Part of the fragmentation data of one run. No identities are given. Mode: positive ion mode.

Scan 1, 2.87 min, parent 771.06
strong (>30%): 572.9824 388.9479 365.1057 277.0893 241.0094 225.0349 207.0240
medium (5-30%): 590.9929 427.0818 409.0681 348.9571 265.0280 222.9979 114.8939 112.8962 96.9227 92.0489 80.9488

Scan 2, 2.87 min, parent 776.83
strong (>30%): 427.0806 409.0687 365.1054 304.9750 241.0087 225.0348 207.0242
medium (5-30%): 480.8500 364.9333 362.9336 277.0896 265.0276 247.0166 229.0055 222.9984 112.8961 96.9226 92.0480

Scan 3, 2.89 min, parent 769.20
strong (>30%): 409.0696 365.1058 241.0084 225.0347 207.0235
medium (5-30%): 427.0792 391.0598 348.9550 277.0894 265.0269 247.0169 222.9978 114.8934 112.8961 98.9196 96.9222 92.0414 80.9487

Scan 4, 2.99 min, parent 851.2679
strong (>30%): 851.2681 409.0701 391.0584 365.1079 225.0340 222.9980 207.0241
medium (5-30%): 690.2207 689.2189 594.3507 494.4438 349.1078 347.0968 329.0825 324.9937 277.0874 241.0088 203.0535

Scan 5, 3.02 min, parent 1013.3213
strong (>30%): 1013.3173
medium (5-30%): 851.2648 391.0588 365.1052 222.9978 207.0242 92.0414
weak (<5%): 724.1047 457.3329 407.0353 284.1895 171.0037 108.9223

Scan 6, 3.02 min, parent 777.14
strong (>30%): 391.0587 207.0242
medium (5-30%): 434.9034 413.0420 409.0701 392.0624 365.1058 348.9595 225.0351 222.9975 203.0531
weak (<5%): 491.1639 414.0452 407.0305 329.0848 253.7487 208.0290 185.0425

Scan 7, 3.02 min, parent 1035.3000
strong (>30%): 851.2652 753.2018 207.0239
medium (5-30%): 935.9586 852.2647 851.0121 591.1474 552.8189 429.0980 409.0646 391.0582 365.1064 222.9981 203.0522 92.0478

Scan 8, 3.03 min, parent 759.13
strong (>30%): 391.0586 207.0243
medium (5-30%): 575.0950 434.9018 392.0596 222.9981 203.0534 185.0424
weak (<5%): 409.0663 385.2061 365.1038 349.1119 277.0901 270.9845 225.0349 208.0273 164.9205 92.0407

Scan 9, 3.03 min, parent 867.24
strong (>30%): 391.0587 207.0241
medium (5-30%): 867.2346 429.4154 402.0092 365.1064 349.1107 222.9987 203.0531 157.9806 135.9439
weak (<5%): 63.0212

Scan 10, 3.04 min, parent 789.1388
strong (>30%): 547.1252 284.8777 222.9972 207.0238 203.0524 185.0420
medium (5-30%): 627.0824 548.1278 391.0578 365.1086 349.1064 348.9560 270.9859 225.0360 203.9539 185.0576
weak (<5%): 62.9829

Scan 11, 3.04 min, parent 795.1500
strong (>30%): 391.0584 207.0244
medium (5-30%): 365.1051 324.9961 306.8535 225.0343 222.9977 203.0531 185.0422 92.0413
weak (<5%): 575.0901 470.9845 421.1882 413.0371 392.0595 366.3818 322.1482 164.9199

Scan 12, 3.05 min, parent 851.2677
strong (>30%): 851.2648
medium (5-30%): 689.2073 391.0590 222.9988 207.0238 203.0533 185.0417 92.0415
weak (<5%): 672.9968 527.1599 526.9750 480.1790 387.7823 365.1044 364.9250 349.1102 347.0960 324.9972

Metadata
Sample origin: Nostoc punctiforme
Instrument: Q Exactive
Preparation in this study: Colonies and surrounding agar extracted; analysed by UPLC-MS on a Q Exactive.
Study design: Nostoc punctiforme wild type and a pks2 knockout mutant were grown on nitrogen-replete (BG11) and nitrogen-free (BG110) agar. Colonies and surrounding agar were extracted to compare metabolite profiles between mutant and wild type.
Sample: genotype: wild type; strain: ATCC 29133 (PCC 73102)
Title: Nostoc punctiforme ATCC 29133
MassIVE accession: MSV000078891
